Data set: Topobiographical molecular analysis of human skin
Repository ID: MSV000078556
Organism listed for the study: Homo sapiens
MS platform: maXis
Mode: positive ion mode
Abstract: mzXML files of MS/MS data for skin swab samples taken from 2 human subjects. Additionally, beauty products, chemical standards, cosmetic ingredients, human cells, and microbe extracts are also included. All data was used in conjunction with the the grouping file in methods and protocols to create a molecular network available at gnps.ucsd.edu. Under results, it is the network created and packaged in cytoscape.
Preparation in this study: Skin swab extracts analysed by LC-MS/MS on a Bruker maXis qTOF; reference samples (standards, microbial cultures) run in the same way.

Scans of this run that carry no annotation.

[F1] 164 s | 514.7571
strong (> 30 %):
503.2635 502.2595 422.2453 316.1541 292.1170 212.1035 167.0836 148.0615
medium (5–30 %):
505.7446 317.1583

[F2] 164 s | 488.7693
strong (> 30 %):
229.1582
medium (5–30 %):
431.2352 244.1347 235.1498 230.1607 227.1056 136.0755
weak (≤ 5 %):
263.1418 209.0961 116.0724

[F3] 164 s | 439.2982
strong (> 30 %):
326.2117 229.1563 211.1471
medium (5–30 %):
439.2975 364.7874 328.2127 327.2179 263.1381 212.1485 183.1487

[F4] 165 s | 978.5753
strong (> 30 %):
978.5813 129.1027
medium (5–30 %):
915.7947 539.3287 496.2975 493.2737 477.3001 426.2491 408.2316 244.1350

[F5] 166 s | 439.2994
strong (> 30 %):
327.2145 326.2127 229.1574 211.1475
medium (5–30 %):
439.2974 230.1595 183.1508
weak (≤ 5 %):
212.1488

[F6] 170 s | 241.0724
strong (> 30 %):
241.0725 181.0490 159.0660
medium (5–30 %):
233.8834 221.2003 182.0503 160.0698 137.1058 127.0101 99.0432

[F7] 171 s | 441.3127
strong (> 30 %):
326.2108 229.1582 211.1494 183.1516
medium (5–30 %):
439.2992 380.1943 327.2144 293.6977 261.1581 129.1100

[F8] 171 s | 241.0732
strong (> 30 %):
241.0721 181.0492 159.0668
medium (5–30 %):
182.0518

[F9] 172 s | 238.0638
strong (> 30 %):
181.0500 159.0675
medium (5–30 %):
236.1130 160.0705

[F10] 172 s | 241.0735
strong (> 30 %):
241.0731 181.0493 159.0668
medium (5–30 %):
182.0518
weak (≤ 5 %):
160.0710

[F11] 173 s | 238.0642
strong (> 30 %):
181.0486 159.0667
medium (5–30 %):
236.1150 160.0694
weak (≤ 5 %):
117.0543

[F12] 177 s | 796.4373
strong (> 30 %):
796.4333 520.2861
medium (5–30 %):
615.3756 521.2858 374.2133 340.2146 310.1434 292.1337 242.1526 182.0845
